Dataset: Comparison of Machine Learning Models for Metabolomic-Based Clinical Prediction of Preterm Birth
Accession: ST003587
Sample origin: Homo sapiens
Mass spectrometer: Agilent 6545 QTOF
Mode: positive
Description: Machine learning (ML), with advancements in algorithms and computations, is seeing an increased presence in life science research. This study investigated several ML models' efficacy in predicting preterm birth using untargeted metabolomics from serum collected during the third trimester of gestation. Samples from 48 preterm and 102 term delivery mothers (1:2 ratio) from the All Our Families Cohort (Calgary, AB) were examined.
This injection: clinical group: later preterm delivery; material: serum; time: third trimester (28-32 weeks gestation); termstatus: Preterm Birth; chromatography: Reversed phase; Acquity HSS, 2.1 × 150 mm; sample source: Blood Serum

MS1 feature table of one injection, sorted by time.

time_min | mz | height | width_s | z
9.57 | 236.640 | 5.6e2 | 3 | -
9.57 | 357.278 | 1.5e3 | 3 | 1
9.57 | 209.153 | 5.7e2 | 3 | -
9.58 | 644.401 | 6.0e2 | 14 | -
9.58 | 482.322 | 1.0e3 | 5 | -
9.58 | 622.389 | 9.5e2 | 12 | 2
9.59 | 544.338 | 2.2e3 | 5 | 1
9.59 | 284.330 | 2.0e3 | 11 | 1
9.59 | 566.320 | 7.2e2 | 6 | -
9.59 | 291.646 | 8.4e2 | 4 | -
9.60 | 461.791 | 1.9e3 | 12 | 2
9.60 | 377.192 | 7.1e2 | 5 | -
9.60 | 459.312 | 5.7e2 | 13 | -
9.60 | 347.160 | 1.2e3 | 4 | -
9.60 | 450.297 | 5.8e2 | 12 | 2
9.62 | 157.083 | 9.8e2 | 125 | -
9.62 | 250.179 | 7.7e2 | 10 | -
9.63 | 481.276 | 1.7e3 | 3 | 1
9.63 | 347.181 | 1.6e3 | 5 | 1
9.63 | 458.811 | 1.1e3 | 12 | -
9.63 | 525.302 | 3.3e3 | 7 | 1
9.63 | 313.096 | 9.6e2 | 5 | -
9.63 | 335.217 | 6.5e2 | 3 | -
9.63 | 285.101 | 5.7e2 | 4 | -
9.64 | 311.125 | 7.3e2 | 4 | -
9.64 | 252.126 | 5.6e2 | 3 | -
9.64 | 453.244 | 2.7e3 | 3 | 1
9.64 | 572.435 | 6.2e2 | 9 | -
9.65 | 500.273 | 1.6e3 | 4 | 1
9.65 | 258.623 | 1.2e3 | 4 | 2
9.65 | 600.375 | 1.4e3 | 12 | 2
9.65 | 855.562 | 8.3e2 | 11 | 1
9.65 | 425.213 | 7.1e2 | 6 | -
9.67 | 597.897 | 5.0e2 | 9 | 2
9.67 | 436.798 | 1.2e3 | 11 | -
9.67 | 428.285 | 5.5e2 | 13 | -
9.68 | 502.291 | 2.6e3 | 3 | 1
9.68 | 578.864 | 1.0e3 | 13 | 2
9.68 | 524.273 | 5.9e2 | 3 | -
9.68 | 270.623 | 5.6e2 | 3 | -
9.69 | 293.150 | 2.4e3 | 3 | 1
9.69 | 437.300 | 5.8e2 | 12 | -
9.69 | 271.167 | 6.2e2 | 3 | -
9.70 | 294.206 | 2.5e3 | 3 | 1
9.72 | 140.068 | 2.0e3 | 6 | -
9.72 | 568.337 | 1.9e3 | 4 | 1
9.72 | 621.280 | 8.3e2 | 5 | -
9.72 | 558.292 | 6.6e2 | 4 | -
9.72 | 651.427 | 6.6e2 | 4 | -
9.72 | 303.646 | 5.8e2 | 4 | -
9.72 | 271.657 | 5.2e2 | 6 | -
9.72 | 627.297 | 2.4e3 | 4 | -
9.72 | 200.201 | 1.7e3 | 4 | -
9.72 | 604.290 | 1.3e3 | 5 | 1
9.72 | 287.632 | 1.2e3 | 5 | 2
9.72 | 642.245 | 5.8e2 | 5 | 1
9.72 | 853.529 | 5.6e2 | 2 | -
9.72 | 550.302 | 5.4e2 | 4 | -
9.73 | 539.312 | 3.4e3 | 4 | 2
9.73 | 288.633 | 3.1e3 | 5 | 2
9.73 | 610.307 | 2.1e3 | 4 | 1
9.73 | 590.320 | 1.5e3 | 3 | 1
9.73 | 607.401 | 1.3e3 | 3 | 1
9.73 | 801.985 | 7.1e2 | 2 | 2
9.73 | 548.298 | 7.0e2 | 3 | 2
9.73 | 104.107 | 3.4e3 | 5 | -
9.73 | 578.363 | 1.8e3 | 13 | -
9.73 | 289.631 | 1.3e3 | 4 | 2
9.73 | 287.129 | 1.2e3 | 6 | -
9.73 | 341.207 | 1.0e3 | 5 | -
9.74 | 811.537 | 1.6e3 | 11 | 1
9.74 | 628.298 | 7.5e2 | 4 | -
9.74 | 551.311 | 7.4e2 | 4 | 2
9.74 | 619.255 | 6.6e2 | 5 | -
9.74 | 453.244 | 2.3e3 | 4 | 1
9.74 | 563.374 | 1.8e3 | 4 | 1
9.74 | 305.135 | 7.1e2 | 4 | -
9.74 | 265.142 | 6.0e2 | 5 | -
9.75 | 523.345 | 6.3e2 | 14 | -
9.75 | 291.646 | 3.2e3 | 5 | 2
9.75 | 575.884 | 6.7e2 | 11 | -
9.76 | 519.349 | 2.8e3 | 4 | -
9.77 | 426.341 | 6.2e2 | 4 | -
9.77 | 514.392 | 5.3e2 | 3 | -
9.77 | 414.785 | 7.9e2 | 14 | -
9.78 | 556.349 | 2.3e3 | 13 | -
9.78 | 314.341 | 8.3e2 | 8 | -
9.78 | 470.367 | 7.3e2 | 4 | -
9.78 | 219.195 | 1.7e3 | 4 | -
9.78 | 236.221 | 9.2e2 | 4 | -
9.79 | 264.253 | 8.0e2 | 4 | -
9.80 | 556.851 | 1.4e3 | 13 | 2
9.80 | 553.871 | 8.1e2 | 12 | -
9.80 | 327.213 | 7.6e2 | 4 | -
9.80 | 411.270 | 6.4e2 | 4 | -
9.80 | 511.249 | 5.4e2 | 6 | -
9.80 | 273.109 | 3.2e3 | 4 | 1
9.80 | 363.176 | 1.3e3 | 5 | -
9.81 | 528.409 | 5.7e2 | 8 | -
9.81 | 149.024 | 5.5e2 | 4 | -
9.81 | 454.290 | 8.7e2 | 4 | -
9.83 | 202.591 | 2.3e3 | 3 | 2
9.83 | 307.187 | 9.2e2 | 3 | -
9.84 | 372.346 | 5.2e2 | 5 | -
9.84 | 767.511 | 2.5e3 | 11 | -
9.84 | 347.181 | 2.1e3 | 5 | 1
9.84 | 391.163 | 1.4e3 | 3 | -
9.84 | 179.588 | 7.3e2 | 4 | -
9.84 | 554.373 | 5.0e2 | 13 | -
9.85 | 531.858 | 9.9e2 | 13 | -
9.85 | 395.250 | 3.6e3 | 10 | -
9.85 | 311.197 | 1.2e3 | 4 | -
9.85 | 223.104 | 9.7e2 | 4 | -
9.86 | 534.336 | 3.4e3 | 12 | 2
9.86 | 379.208 | 1.9e3 | 4 | 1
9.86 | 768.514 | 9.8e2 | 11 | -
9.87 | 263.198 | 6.6e2 | 5 | -
9.88 | 395.752 | 1.3e3 | 11 | -
9.89 | 510.347 | 7.2e2 | 12 | -
9.89 | 92.503 | 6.6e2 | 83 | -
9.90 | 271.188 | 9.0e2 | 4 | -
9.90 | 532.360 | 5.7e2 | 12 | -
9.90 | 339.213 | 8.1e2 | 4 | -
9.91 | 373.236 | 9.3e2 | 13 | -
9.91 | 381.223 | 5.8e2 | 7 | -
9.91 | 518.320 | 3.2e3 | 5 | 1
9.91 | 267.647 | 2.8e3 | 4 | 2
9.92 | 333.166 | 5.7e2 | 5 | -
9.92 | 673.423 | 5.2e2 | 13 | -
9.93 | 365.192 | 7.1e2 | 5 | -
9.93 | 501.332 | 5.3e2 | 11 | 2
9.94 | 317.208 | 6.0e2 | 7 | -
9.95 | 280.190 | 7.6e2 | 4 | -
9.95 | 421.745 | 5.3e2 | 4 | 2
9.95 | 509.845 | 1.2e3 | 13 | 1
9.96 | 310.156 | 3.6e3 | 3 | 1
9.96 | 194.593 | 1.8e3 | 4 | 2
9.96 | 315.193 | 7.3e2 | 4 | -
9.96 | 718.528 | 5.1e2 | 13 | -
9.96 | 215.106 | 2.0e3 | 4 | -
9.96 | 299.161 | 1.2e3 | 3 | -
9.96 | 546.354 | 6.3e2 | 5 | -
9.97 | 69.994 | 3.4e3 | 207 | -
9.97 | 185.588 | 3.2e3 | 4 | 2
9.97 | 489.338 | 2.9e3 | 8 | -
9.97 | 161.096 | 2.1e3 | 4 | 1
9.97 | 393.157 | 1.5e3 | 4 | 1
9.97 | 249.183 | 1.5e3 | 4 | -
9.97 | 332.221 | 1.5e3 | 3 | -
9.97 | 449.148 | 1.3e3 | 4 | 1
9.97 | 328.178 | 1.1e3 | 3 | 2
9.97 | 651.911 | 5.7e2 | 13 | -
9.97 | 410.147 | 5.1e2 | 4 | -
9.97 | 206.101 | 1.8e3 | 4 | 2
9.97 | 209.117 | 1.6e3 | 3 | -
9.97 | 237.111 | 9.0e2 | 4 | -
9.97 | 293.172 | 5.0e2 | 8 | -
9.97 | 671.373 | 4.9e2 | 2 | -
9.98 | 331.187 | 3.7e3 | 7 | 1
9.98 | 363.155 | 6.3e2 | 5 | -
9.98 | 345.166 | 6.2e2 | 4 | -
9.99 | 269.137 | 1.3e3 | 3 | -
9.99 | 651.409 | 8.8e2 | 11 | -
9.99 | 395.202 | 6.5e2 | 4 | -
9.99 | 215.608 | 5.6e2 | 3 | -
9.99 | 629.898 | 8.7e2 | 11 | -
10.00 | 488.334 | 7.9e2 | 9 | -
10.00 | 186.185 | 6.5e2 | 4 | -
10.01 | 629.396 | 1.1e3 | 14 | 1
10.01 | 479.319 | 6.6e2 | 12 | -
10.02 | 490.812 | 2.3e3 | 12 | -
10.02 | 476.273 | 1.8e3 | 4 | 1
10.03 | 246.623 | 1.1e3 | 4 | -
10.03 | 495.292 | 8.1e2 | 3 | -
10.04 | 539.317 | 1.1e3 | 6 | -
10.05 | 70.991 | 1.8e3 | 165 | -
10.05 | 487.832 | 1.3e3 | 13 | -
10.05 | 257.150 | 7.3e2 | 4 | -
10.05 | 327.192 | 1.3e3 | 6 | 1
10.06 | 680.462 | 1.3e3 | 11 | -
10.06 | 604.905 | 6.6e2 | 14 | -
10.07 | 279.194 | 1.1e3 | 4 | -
10.07 | 429.142 | 7.5e2 | 4 | -
10.07 | 674.503 | 5.6e2 | 8 | -
10.07 | 305.208 | 5.1e2 | 19 | -
10.08 | 202.591 | 1.5e3 | 3 | 2
10.08 | 469.300 | 7.5e2 | 10 | -
10.09 | 607.383 | 1.7e3 | 13 | -
10.09 | 307.188 | 6.3e2 | 4 | -
10.09 | 465.819 | 1.4e3 | 12 | 2
10.09 | 457.306 | 6.4e2 | 12 | -
10.10 | 329.207 | 1.6e3 | 10 | -
10.10 | 607.885 | 1.2e3 | 13 | -
10.11 | 115.964 | 8.2e2 | 169 | -
10.12 | 467.260 | 1.8e3 | 6 | 1
10.12 | 313.670 | 5.4e2 | 5 | -
10.12 | 603.297 | 1.1e3 | 4 | -
10.12 | 618.245 | 5.9e2 | 5 | -
10.12 | 595.255 | 5.7e2 | 6 | -
10.13 | 140.068 | 2.2e3 | 5 | -
10.13 | 104.107 | 2.2e3 | 5 | -
10.13 | 515.312 | 2.2e3 | 4 | 2
10.13 | 297.146 | 2.0e3 | 6 | 2
10.13 | 586.307 | 1.1e3 | 5 | 1
10.13 | 580.290 | 1.1e3 | 6 | 1
10.13 | 298.144 | 8.1e2 | 6 | 2
10.13 | 524.298 | 6.2e2 | 4 | 2
10.13 | 991.668 | 5.2e2 | 3 | -
10.13 | 268.649 | 1.2e3 | 5 | -
10.13 | 313.233 | 7.1e2 | 9 | -
10.13 | 276.633 | 6.7e2 | 6 | -
10.13 | 295.642 | 5.7e2 | 6 | -
10.13 | 913.604 | 5.5e2 | 11 | 1
10.14 | 568.336 | 2.3e3 | 4 | 1
10.14 | 445.311 | 9.2e2 | 7 | -
10.14 | 597.280 | 8.4e2 | 6 | -
10.15 | 98.984 | 2.0e3 | 6 | -
10.15 | 267.172 | 3.6e3 | 4 | 1
10.15 | 298.177 | 3.1e3 | 4 | 1
10.15 | 312.229 | 1.7e3 | 4 | -
10.16 | 585.370 | 2.1e3 | 14 | 1
10.16 | 296.145 | 7.2e2 | 6 | -
10.16 | 292.654 | 1.1e3 | 6 | 2
10.17 | 582.892 | 7.2e2 | 13 | 2
10.18 | 869.578 | 9.5e2 | 10 | -
10.18 | 605.327 | 7.5e2 | 3 | -
10.20 | 585.872 | 1.3e3 | 15 | -
10.20 | 443.806 | 1.4e3 | 11 | -
10.21 | 446.786 | 2.1e3 | 11 | 2
10.21 | 365.192 | 7.6e2 | 9 | -
10.21 | 313.213 | 6.0e2 | 6 | -
10.21 | 560.879 | 9.7e2 | 12 | -
10.21 | 564.360 | 6.1e2 | 13 | -
10.22 | 392.169 | 5.2e2 | 3 | -
10.22 | 366.299 | 9.1e2 | 4 | -
10.22 | 349.161 | 8.2e2 | 4 | -
10.22 | 444.308 | 6.6e2 | 10 | -
10.22 | 435.293 | 5.2e2 | 13 | -
10.23 | 563.357 | 3.0e3 | 12 | 2
10.23 | 319.223 | 1.3e3 | 6 | -
10.24 | 544.336 | 5.4e2 | 5 | -
10.25 | 280.654 | 5.5e2 | 5 | -
10.25 | 522.354 | 1.7e3 | 5 | 1
10.25 | 561.381 | 5.8e2 | 11 | -
10.28 | 680.431 | 6.6e2 | 12 | -
10.28 | 287.198 | 1.7e3 | 3 | 1
10.29 | 243.135 | 1.1e3 | 5 | -
10.29 | 322.200 | 8.3e2 | 4 | -
10.30 | 204.138 | 1.3e3 | 4 | -
10.30 | 431.314 | 5.5e2 | 3 | -
10.30 | 372.273 | 2.0e3 | 3 | 1
10.30 | 203.598 | 9.1e2 | 4 | -
10.30 | 539.367 | 7.3e2 | 12 | -
10.31 | 293.207 | 8.6e2 | 7 | -
10.31 | 541.344 | 3.7e3 | 12 | -
10.31 | 345.166 | 1.6e3 | 4 | -
10.31 | 825.553 | 1.5e3 | 11 | 1
10.31 | 281.210 | 5.1e2 | 4 | -
10.32 | 424.772 | 1.8e3 | 11 | -
10.32 | 421.793 | 9.7e2 | 11 | 2
10.34 | 542.347 | 7.4e2 | 11 | -
10.34 | 665.442 | 6.8e2 | 4 | -
10.34 | 480.307 | 1.4e3 | 5 | -
10.34 | 538.866 | 1.1e3 | 13 | -
10.34 | 592.409 | 7.8e2 | 9 | -
10.35 | 621.416 | 1.2e3 | 4 | 1
10.36 | 178.088 | 1.2e3 | 3 | 2
10.36 | 174.080 | 5.2e2 | 3 | -
10.36 | 591.406 | 3.0e3 | 8 | -
10.36 | 541.846 | 1.9e3 | 13 | -
10.36 | 70.494 | 5.6e2 | 54 | -
10.37 | 333.166 | 1.2e3 | 3 | -
10.37 | 410.147 | 9.0e2 | 4 | -
10.37 | 203.580 | 9.0e2 | 4 | -
10.37 | 658.417 | 8.1e2 | 14 | -
10.37 | 215.106 | 5.7e2 | 3 | -
10.37 | 354.262 | 1.7e3 | 5 | 1
10.37 | 416.164 | 1.6e3 | 3 | 1
10.37 | 393.157 | 1.4e3 | 4 | -
10.37 | 438.296 | 1.1e3 | 4 | 1
10.37 | 225.091 | 6.9e2 | 4 | -
10.37 | 639.385 | 6.8e2 | 3 | -
10.37 | 319.187 | 5.6e2 | 5 | -
10.38 | 399.174 | 2.1e3 | 4 | 1
10.38 | 577.391 | 2.1e3 | 4 | 1
10.38 | 328.178 | 1.5e3 | 3 | 2
10.38 | 572.435 | 5.4e2 | 4 | -
10.38 | 202.580 | 5.3e2 | 3 | -
10.38 | 186.604 | 5.0e2 | 2 | -
10.38 | 224.093 | 1.5e3 | 3 | -
10.39 | 249.184 | 1.6e3 | 4 | -
10.40 | 533.364 | 3.5e3 | 4 | 1
10.40 | 531.351 | 3.5e3 | 3 | 1
10.40 | 528.408 | 7.4e2 | 4 | -
10.40 | 658.918 | 6.2e2 | 15 | -
10.41 | 285.153 | 2.2e3 | 3 | 2
10.41 | 548.378 | 1.5e3 | 3 | 1
10.41 | 576.408 | 1.0e3 | 3 | -
10.41 | 513.340 | 9.9e2 | 3 | -
10.41 | 508.339 | 5.3e2 | 14 | -
10.41 | 365.135 | 9.7e2 | 4 | -
10.41 | 263.197 | 9.4e2 | 10 | -
10.41 | 517.355 | 6.9e2 | 12 | -
10.41 | 569.299 | 6.6e2 | 4 | -
10.41 | 285.203 | 6.4e2 | 4 | -
10.41 | 294.138 | 5.2e2 | 3 | -
10.42 | 484.383 | 8.9e2 | 4 | 1
10.42 | 519.331 | 3.7e3 | 12 | 2
10.43 | 781.526 | 1.9e3 | 11 | 1
10.43 | 636.404 | 1.1e3 | 14 | -
10.43 | 247.226 | 6.1e2 | 3 | -
10.43 | 292.284 | 5.8e2 | 3 | -
10.43 | 402.258 | 2.5e3 | 11 | 2
10.43 | 516.853 | 1.2e3 | 13 | -
10.43 | 298.345 | 5.3e2 | 29 | -
10.44 | 440.356 | 9.4e2 | 3 | -
10.44 | 308.278 | 7.5e2 | 4 | -
10.44 | 533.148 | 6.2e2 | 3 | -
10.44 | 331.223 | 1.1e3 | 7 | 1
10.44 | 336.310 | 1.0e3 | 3 | -
10.45 | 280.654 | 3.0e3 | 5 | 2
10.45 | 140.951 | 7.5e2 | 93 | -
10.46 | 352.304 | 6.0e2 | 5 | -
10.46 | 396.330 | 5.5e2 | 4 | -
10.46 | 380.335 | 4.9e2 | 4 | -
10.46 | 289.641 | 7.9e2 | 4 | -
10.47 | 545.379 | 1.5e3 | 4 | 1
10.48 | 327.250 | 1.5e3 | 4 | -
10.48 | 316.138 | 9.7e2 | 5 | -
10.49 | 476.320 | 1.8e3 | 4 | 1
10.49 | 480.343 | 9.2e2 | 6 | -
10.49 | 296.152 | 8.3e2 | 3 | 2
10.49 | 418.740 | 5.6e2 | 3 | 2
10.49 | 570.377 | 5.0e2 | 2 | -
10.49 | 277.179 | 3.1e3 | 3 | 1
10.49 | 203.107 | 2.8e3 | 4 | 1
10.49 | 459.294 | 2.1e3 | 3 | 1
10.49 | 57.069 | 2.0e3 | 4 | -
10.49 | 504.350 | 1.6e3 | 4 | 1
10.49 | 259.064 | 1.4e3 | 4 | -
10.49 | 367.148 | 1.3e3 | 3 | 1
10.49 | 300.090 | 1.3e3 | 4 | -
10.49 | 249.124 | 1.1e3 | 4 | 2
10.49 | 636.906 | 8.9e2 | 12 | -
10.49 | 175.111 | 8.5e2 | 4 | -
10.49 | 591.306 | 5.2e2 | 3 | -
10.50 | 318.062 | 1.6e3 | 4 | -
10.50 | 361.131 | 1.2e3 | 4 | -
10.50 | 482.359 | 1.2e3 | 6 | 1
10.50 | 178.580 | 1.1e3 | 4 | -
10.51 | 199.093 | 3.1e3 | 4 | 2
10.51 | 165.054 | 5.8e2 | 3 | -
10.52 | 614.391 | 1.5e3 | 13 | 1
10.54 | 497.820 | 2.0e3 | 12 | 2
10.54 | 614.893 | 1.0e3 | 14 | 2
10.54 | 611.913 | 6.2e2 | 13 | 2
10.55 | 497.318 | 3.6e3 | 13 | -
10.55 | 547.380 | 1.4e3 | 10 | -
10.55 | 494.840 | 1.3e3 | 11 | -
10.55 | 313.213 | 7.8e2 | 5 | -
10.56 | 283.223 | 1.2e3 | 5 | -
10.57 | 380.245 | 7.1e2 | 8 | 2
10.57 | 495.341 | 6.7e2 | 14 | -
10.58 | 737.500 | 2.5e3 | 10 | 1
10.58 | 397.197 | 6.4e2 | 3 | -
10.62 | 589.900 | 6.8e2 | 15 | -
10.63 | 592.378 | 1.8e3 | 14 | 2
10.63 | 317.208 | 4.9e2 | 5 | -
10.63 | 361.233 | 4.9e2 | 4 | -
10.64 | 475.806 | 2.0e3 | 13 | -
10.64 | 335.182 | 1.1e3 | 4 | -
10.64 | 399.198 | 9.3e2 | 4 | -
10.64 | 590.402 | 5.0e2 | 13 | -
10.64 | 236.164 | 1.8e3 | 4 | 1
10.65 | 277.179 | 3.3e3 | 3 | 1
10.65 | 421.231 | 2.6e3 | 3 | 1
10.65 | 199.093 | 1.4e3 | 4 | -
10.65 | 262.143 | 1.1e3 | 4 | -
10.66 | 472.827 | 1.3e3 | 12 | 2
10.66 | 399.249 | 9.4e2 | 3 | -
10.66 | 92.006 | 5.1e2 | 145 | -
10.67 | 178.580 | 2.0e3 | 4 | 2
10.67 | 464.313 | 8.3e2 | 6 | -
10.67 | 335.218 | 6.2e2 | 8 | -
10.69 | 283.224 | 1.5e3 | 5 | 1
10.69 | 476.309 | 6.6e2 | 13 | -
10.70 | 91.504 | 3.5e3 | 234 | -
10.70 | 568.389 | 5.6e2 | 12 | -
10.71 | 311.197 | 1.2e3 | 7 | -
10.72 | 567.887 | 8.6e2 | 14 | -
10.73 | 693.474 | 2.1e3 | 10 | 1
10.73 | 571.368 | 5.3e2 | 12 | -
10.74 | 570.365 | 2.1e3 | 13 | 2
10.74 | 503.353 | 6.4e2 | 6 | -
10.74 | 182.961 | 5.6e2 | 121 | -
10.74 | 883.593 | 5.8e2 | 13 | -
10.75 | 371.275 | 9.5e2 | 14 | -
10.76 | 451.316 | 5.1e2 | 12 | -
10.76 | 397.197 | 5.1e2 | 5 | -
10.77 | 354.262 | 1.8e3 | 4 | 1
